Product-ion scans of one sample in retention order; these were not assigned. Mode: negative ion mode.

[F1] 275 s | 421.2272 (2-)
80.964   100 / 217.562   12 / 421.227   8 / 60.689   6 / 217.540   4 / 393.384   4 /
130.919   4 / 65.845   4 / 271.979   3 / 172.205   3 / 157.098   3 / 153.969   3 /
337.565   3

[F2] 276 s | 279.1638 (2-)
279.164   100 / 96.959   47 / 238.992   3 / 259.022   2 / 60.992   2 / 218.987   2 /
60.988   1

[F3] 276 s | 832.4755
215.806   100 / 215.832   81 / 362.171   46 / 185.037   35 / 235.100   35 / 755.595   32 /
136.936   32 / 431.284   31 / 432.218   28 / 92.083   27 / 103.911   26 / 214.816   25

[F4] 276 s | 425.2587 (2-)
425.259   100 / 96.959   32 / 215.800   20 / 215.826   10 / 60.802   8 / 56.917   4 /
384.991   4 / 54.567   4

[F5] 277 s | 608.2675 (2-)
78.958   100 / 215.118   58 / 224.069   34 / 564.278   25 / 210.054   24 / 215.093   16 /
60.908   13 / 283.266   12 / 60.905   9 / 313.254   9 / 433.446   8 / 279.282   8 /
134.336   7

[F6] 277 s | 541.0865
497.095   100 / 213.015   73 / 215.807   42 / 215.780   34 / 258.318   14 / 106.858   13 /
165.037   13 / 96.990   12

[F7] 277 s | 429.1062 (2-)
429.107   100 / 126.880   80 / 125.872   47 / 157.862   19 / 218.852   17 / 60.643   15 /
218.872   12 / 76.069   11 / 63.478   10 / 112.166   10 / 59.330   10 / 72.416   10

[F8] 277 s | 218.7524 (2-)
198.982   100 / 199.000   94 / 178.993   67 / 170.988   62 / 190.992   41 / 154.992   25 /
60.641   24 / 110.808   23 / 120.013   23 / 99.471   21 / 150.735   21 / 110.637   21 /
140.058   21

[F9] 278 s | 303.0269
259.243   100 / 59.013   92 / 257.021   49 / 79.956   47 / 205.196   25 / 216.988   16 /
282.979   13 / 83.049   12 / 262.993   10 / 285.223   10 / 177.092   9 / 231.211   8 /
234.999   7 / 217.194   7 / 280.058   6 / 120.971   5

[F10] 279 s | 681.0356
60.989   100 / 302.233   87 / 681.043   61 / 60.992   58 / 483.059   53 / 480.170   51 /
198.046   49 / 404.804   49

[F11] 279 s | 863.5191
60.988   100 / 213.015   53 / 243.846   33

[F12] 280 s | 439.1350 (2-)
395.145   100 / 122.893   83 / 215.715   79 / 215.688   66 / 148.909   48 / 60.814   41 /
393.131   28 / 395.217   25 / 351.227   24 / 252.304   23 / 203.964   23 / 186.913   22 /
302.189   22 / 160.597   21 / 237.176   21 / 60.425   20 / 55.317   20 / 82.172   20 /
213.045   20 / 82.275   19

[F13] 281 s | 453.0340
453.035   100 / 213.014   52 / 143.010   31 / 60.999   13 / 60.996   10 / 316.982   10 /
438.224   9 / 132.828   8 / 281.248   8 / 116.972   8

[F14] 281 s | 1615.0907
283.265   100 / 508.341   41 / 705.809   13 / 122.678   11 / 139.165   10 / 151.830   10 /
290.773   9

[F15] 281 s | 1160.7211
302.189   100 / 112.985   68 / 419.142   51 / 895.019   46 / 115.865   44 / 233.058   43 /
233.105   40 / 275.763   37

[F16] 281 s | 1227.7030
302.188   100 / 112.985   94 / 1078.005   59 / 415.897   54

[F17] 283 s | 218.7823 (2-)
215.424   100 / 198.981   80 / 178.992   66 / 198.999   65 / 170.987   40 / 60.850   31 /
154.992   17 / 58.854   16 / 179.008   16 / 87.187   16 / 77.011   15 / 67.375   14 /
66.018   14 / 172.746   14

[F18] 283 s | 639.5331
60.993   100 / 573.922   64 / 255.157   64 / 492.128   64

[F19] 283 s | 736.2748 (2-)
112.985   100 / 60.986   71 / 60.990   50 / 102.605   47 / 54.922   42 / 122.353   41 /
121.767   40 / 52.683   40 / 112.366   39 / 103.917   38 / 55.873   38 / 135.001   37

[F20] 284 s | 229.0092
229.009   100

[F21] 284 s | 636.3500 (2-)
214.782   100 / 214.809   97 / 112.984   54 / 60.993   44 / 302.193   39 / 164.169   22 /
442.518   22 / 424.451   22 / 67.549   21 / 270.849   21 / 551.203   21 / 60.938   21 /
154.209   21 / 63.801   20 / 163.803   19 / 74.563   18

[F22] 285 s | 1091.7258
283.264   100 / 508.340   66 / 651.245   11 / 405.186   11 / 100.985   10 / 622.518   10

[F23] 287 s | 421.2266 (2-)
80.964   100 / 421.226   12 / 60.991   7 / 303.978   3 / 96.287   3 / 95.124   3

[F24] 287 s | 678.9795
166.992   100 / 217.971   46 / 70.703   14 / 439.630   14 / 234.997   12

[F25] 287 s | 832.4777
215.706   100 / 362.173   86 / 215.679   78 / 60.818   42 / 60.462   25 / 109.106   25 /
263.607   24 / 138.847   21

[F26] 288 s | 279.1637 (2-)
279.163   100 / 96.959   53 / 215.479   8 / 238.993   7 / 215.454   3 / 258.997   2 /
190.992   2 / 259.022   2 / 302.231   2 / 218.986   2 / 60.844   2 / 192.989   2 /
157.550   2 / 213.201   2

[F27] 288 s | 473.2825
473.283   100 / 214.973   25 / 214.946   12 / 60.945   8 / 203.921   5 / 168.217   4

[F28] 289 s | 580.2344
78.958   100 / 215.835   67 / 215.809   64 / 285.979   36 / 367.038   33 / 196.036   29 /
151.872   23 / 269.984   23 / 566.987   20 / 389.823   19 / 375.101   19 / 73.994   18

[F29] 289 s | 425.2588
425.257   100 / 96.959   41 / 215.825   24 / 215.799   24 / 140.186   7 / 75.098   7 /
113.080   6

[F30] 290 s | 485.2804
485.280   100 / 96.959   56 / 215.094   42 / 215.068   36 / 60.913   20 / 424.996   9

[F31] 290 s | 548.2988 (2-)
283.265   100 / 215.115   55 / 196.039   17 / 480.310   16 / 60.907   12 / 78.958   9 /
302.234   7 / 304.684   7 / 540.605   7 / 472.619   7 / 202.568   7 / 543.043   7 /
186.936   6 / 150.401   6 / 128.086   6 / 58.393   6 / 112.620   6 / 150.580   6 /
64.889   6

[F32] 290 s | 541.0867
497.097   100 / 213.014   86 / 215.105   43 / 60.991   21 / 141.997   12

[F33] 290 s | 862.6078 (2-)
213.014   100 / 60.987   84 / 703.793   59 / 632.068   58 / 611.001   50 / 337.233   44 /
70.322   42 / 204.326   41 / 70.164   40 / 166.411   40 / 180.036   40

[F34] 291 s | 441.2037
441.202   100 / 96.959   37 / 294.149   10 / 160.841   9 / 254.154   9 / 162.839   6 /
400.983   5 / 229.161   4 / 321.277   4

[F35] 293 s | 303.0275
257.022   100 / 282.983   44 / 79.956   44 / 216.989   31 / 262.994   26 / 254.986   25 /
60.988   17 / 60.991   16 / 52.914   12 / 121.918   11

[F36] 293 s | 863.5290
214.833   100 / 214.807   53 / 60.995   32 / 213.013   30 / 147.160   17 / 408.819   16 /
60.992   15

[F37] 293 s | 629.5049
302.236   100 / 328.671   79 / 225.746   78 / 360.761   73 / 55.993   72 / 54.037   71 /
350.171   69 / 87.952   69 / 111.854   67

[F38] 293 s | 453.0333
453.034   100 / 281.249   54 / 213.014   46 / 143.010   22 / 96.959   10 / 365.785   8 /
248.755   7 / 449.323   7 / 397.927   7 / 450.021   7

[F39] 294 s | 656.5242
61.987   100 / 60.988   88 / 496.249   45 / 551.159   41 / 119.875   39 / 381.297   36 /
60.984   33 / 128.155   32

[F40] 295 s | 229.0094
229.009   100

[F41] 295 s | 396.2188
396.218   100 / 216.927   6 / 366.220   6 / 216.903   6 / 201.807   3 / 79.031   3 /
197.875   3 / 146.173   3

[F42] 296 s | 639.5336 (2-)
214.790   100 / 60.992   21 / 302.239   15 / 90.594   11 / 497.380   11 / 113.144   10 /
204.823   10 / 193.849   10 / 450.977   10 / 312.966   10 / 85.898   10 / 97.804   10 /
148.148   9 / 90.814   9 / 229.774   9

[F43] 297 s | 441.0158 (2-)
441.016   100 / 96.959   34 / 254.155   17 / 294.150   10 / 60.989   9 / 60.992   7 /
62.864   7 / 348.197   7 / 101.060   7 / 61.264   6 / 275.386   6 / 68.354   6 /
136.696   6 / 220.231   5 / 121.127   5 / 118.000   5 / 58.235   5 / 97.927   5 /
179.101   5

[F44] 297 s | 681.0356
681.028   100 / 112.010   62 / 452.037   59 / 337.954   58

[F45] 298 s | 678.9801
166.992   100 / 217.940   26 / 314.987   21 / 408.405   18 / 419.463   18 / 495.826   16 /
83.049   15

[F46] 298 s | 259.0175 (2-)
259.018   100 / 213.014   26 / 143.011   10 / 239.016   6 / 215.703   4 / 211.016   3 /
163.017   3 / 192.989   2 / 218.988   2 / 215.678   2 / 60.817   1 / 154.993   1 /
190.993   1 / 257.005   1 / 189.016   1 / 106.943   1 / 214.017   1 / 83.844   1 /
105.907   1 / 211.311   1 / 209.358   1 / 51.843   1

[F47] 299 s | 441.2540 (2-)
441.257   100 / 96.959   68 / 215.320   59 / 254.155   26 / 294.152   22 / 384.134   14 /
348.197   12 / 160.843   12 / 60.867   12 / 401.398   10 / 162.839   9 / 261.198   9 /
83.312   8 / 73.009   8 / 308.786   8 / 222.305   7 / 236.025   7

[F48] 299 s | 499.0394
453.028   100 / 212.059   26 / 478.992   22 / 227.155   22 / 213.015   21 / 116.092   21 /
131.100   21 / 50.929   20

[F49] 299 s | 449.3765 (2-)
215.618   100 / 167.118   91 / 185.129   72 / 60.823   27 / 280.265   26 / 81.499   20 /
311.576   19 / 449.376   17 / 405.106   17 / 111.823   16 / 58.937   16 / 108.198   15 /
51.202   14

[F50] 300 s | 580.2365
78.958   100 / 367.035   56 / 218.958   55 / 285.980   35 / 321.894   34 / 319.287   31 /
536.246   30 / 290.082   30 / 144.118   30 / 348.673   29 / 300.772   27

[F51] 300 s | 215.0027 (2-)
194.987   100 / 166.992   75 / 125.872   35 / 128.995   34 / 122.894   29 / 60.800   27 /
186.897   26 / 195.005   25 / 96.959   24 / 197.119   17 / 97.664   16 / 57.355   16 /
178.919   14 / 58.567   14 / 54.313   13 / 126.999   13 / 69.928   12 / 102.691   12

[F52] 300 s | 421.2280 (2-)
80.964   100 / 215.469   43 / 421.233   14 / 60.844   9 / 145.320   8 / 111.968   7 /
147.100   7 / 364.971   7 / 94.915   6 / 91.147   6 / 56.368   6

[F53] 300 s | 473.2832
473.284   100 / 302.235   11 / 365.436   6 / 165.209   5 / 237.139   5 / 333.790   5 /
123.133   5

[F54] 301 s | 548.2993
283.265   100 / 217.980   51 / 217.959   34 / 196.037   30 / 277.707   21 / 147.868   21 /
265.288   19

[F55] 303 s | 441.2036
441.201   100 / 96.959   8 / 294.149   7 / 254.154   6 / 384.131   5 / 348.194   3 /
101.060   2 / 416.375   2 / 309.027   2

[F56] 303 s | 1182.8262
256.202   100 / 670.949   99 / 415.262   94 / 839.516   85 / 362.029   83 / 267.997   80

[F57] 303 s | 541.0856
497.096   100 / 215.109   92 / 213.014   74 / 60.904   22 / 250.265   15 / 500.984   15 /
110.935   14 / 233.230   14 / 110.926   12

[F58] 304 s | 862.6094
213.014   100 / 302.229   50 / 293.914   42 / 95.105   36

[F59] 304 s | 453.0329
453.034   100 / 213.015   46 / 143.011   19 / 288.932   10 / 68.096   10 / 80.950   9 /
161.954   9 / 387.026   9 / 157.932   9

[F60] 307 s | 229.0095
229.009   100

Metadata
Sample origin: Mus musculus
MS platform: Thermo Q Exactive HF-X Orbitrap
Preparation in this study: Flash-frozen liver crushed, extracted with water/methanol/MTBE with EquiSplash internal standard, reconstituted in IPA; RP C18 BEH LC, positive/negative switching, top 5 DDA on Q Exactive.
Extract: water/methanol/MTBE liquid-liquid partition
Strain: C57BL/6J
Material: liver
Genotype: wild type
Method: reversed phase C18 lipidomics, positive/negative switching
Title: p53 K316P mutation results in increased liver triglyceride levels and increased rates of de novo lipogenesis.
